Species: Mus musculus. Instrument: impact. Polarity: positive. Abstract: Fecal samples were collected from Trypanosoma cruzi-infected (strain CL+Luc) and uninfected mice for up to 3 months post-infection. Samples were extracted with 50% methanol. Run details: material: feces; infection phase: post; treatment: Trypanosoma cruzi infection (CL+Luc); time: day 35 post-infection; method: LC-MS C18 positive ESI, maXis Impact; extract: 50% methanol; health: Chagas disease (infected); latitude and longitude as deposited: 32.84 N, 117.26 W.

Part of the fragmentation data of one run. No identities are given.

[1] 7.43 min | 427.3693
81.0744 8; 109.1067 10; 123.1198 9; 133.1052 10; 135.1217 11; 145.1049 8; 147.1231 10; 149.1001 58; 149.1371 14; 151.0794 37; 152.0850 8; 161.1355 9; 165.0956 100; 189.1306 16; 191.1146 9; 215.1843 9; 255.2142 10; 371.1906 13

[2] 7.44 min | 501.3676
79.0692 8; 87.0495 14; 99.0862 12; 117.0942 18; 131.0757 7; 161.1327 7; 165.0933 7; 175.1364 14; 337.2678 10; 355.2184 8; 365.2038 7; 467.3141 21; 498.3601 21; 499.3755 100

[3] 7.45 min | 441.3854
95.0908 62; 107.0908 43; 121.1062 58; 133.1061 58; 135.1209 56; 147.1216 61; 149.1375 54; 159.1214 45; 161.1367 79; 163.1526 100; 175.1524 55; 177.1684 46; 189.1675 48; 201.1689 48; 203.1831 73; 215.1825 56; 229.1974 69; 423.3630 56

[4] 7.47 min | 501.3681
87.0504 11; 99.0867 12; 108.0909 11; 109.1047 13; 115.0811 12; 117.0981 11; 131.0756 15; 135.1215 15; 157.1288 11; 159.1222 10; 175.1404 10; 196.1023 17; 208.0989 14; 467.3151 20; 498.3258 11; 499.3781 100

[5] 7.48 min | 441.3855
95.0909 79; 107.0909 46; 109.1054 49; 121.1063 60; 133.1060 52; 135.1217 51; 147.1213 50; 149.1373 66; 151.0798 56; 161.1368 75; 163.1530 100; 175.1536 43; 189.1691 49; 191.1104 39; 201.1676 43; 203.1839 48; 229.1996 49; 423.3647 42

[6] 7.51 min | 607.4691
106.0547 4; 117.0960 7; 131.0755 14; 163.0799 6; 165.0955 47; 166.0983 7; 177.1318 8; 207.1045 7; 244.0982 5; 293.2125 13; 306.0783 18; 307.0807 9; 337.2379 100; 338.2417 16; 569.3578 8; 569.8559 5; 605.3767 23; 605.8748 21

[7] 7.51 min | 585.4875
95.0891 10; 109.1060 12; 123.1218 9; 131.0750 22; 135.1214 9; 137.1377 10; 155.1117 9; 161.1354 10; 177.1310 14; 253.2186 8; 261.2245 25; 263.1676 8; 279.2364 100; 280.2390 23; 297.2463 21; 547.3525 17; 583.3602 60; 583.8607 30

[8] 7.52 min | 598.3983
95.0887 17; 99.0854 19; 103.0817 23; 108.0928 27; 117.0954 69; 126.0274 26; 131.0754 79; 151.1169 17; 175.1376 81; 233.1770 18; 337.2573 43; 462.2688 100; 463.2683 25; 562.3716 99; 562.8732 64; 563.3741 35; 569.3774 25; 569.8809 21

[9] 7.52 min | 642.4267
99.0860 70; 103.0449 36; 108.0917 46; 117.0957 100; 133.0900 41; 175.1375 69; 233.1771 41; 241.0390 31; 313.2010 41; 369.1766 97; 370.1792 31; 391.1998 40; 469.3691 66; 542.2506 44; 606.3987 45; 606.8936 40; 613.4053 61; 639.4078 36

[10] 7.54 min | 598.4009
87.0493 42; 103.0433 29; 108.0913 34; 115.0802 33; 117.0968 100; 126.0271 29; 131.0748 38; 157.1249 36; 175.1377 62; 233.1777 33; 303.1472 28; 337.2570 52; 361.1884 23; 419.2267 23; 462.2688 94; 562.3724 36; 569.3820 22; 569.8784 26

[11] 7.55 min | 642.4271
59.0582 35; 87.0507 78; 117.0966 100; 157.1269 36; 175.1381 60; 233.1774 32; 275.1105 35; 331.2046 28; 333.1606 55; 369.1771 32; 391.1942 62; 469.3661 51; 542.2625 41; 565.3164 28; 606.3997 44; 613.4037 75; 613.9132 39; 623.3659 33

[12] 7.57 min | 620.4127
99.0881 10; 103.0428 8; 108.0918 10; 117.0966 13; 157.1266 9; 165.0954 29; 175.1400 10; 331.9557 12; 393.9720 21; 413.9804 16; 415.9745 18; 455.9874 20; 475.9946 22; 477.9930 43; 540.0076 100; 541.0093 11; 558.0175 49; 591.3947 10
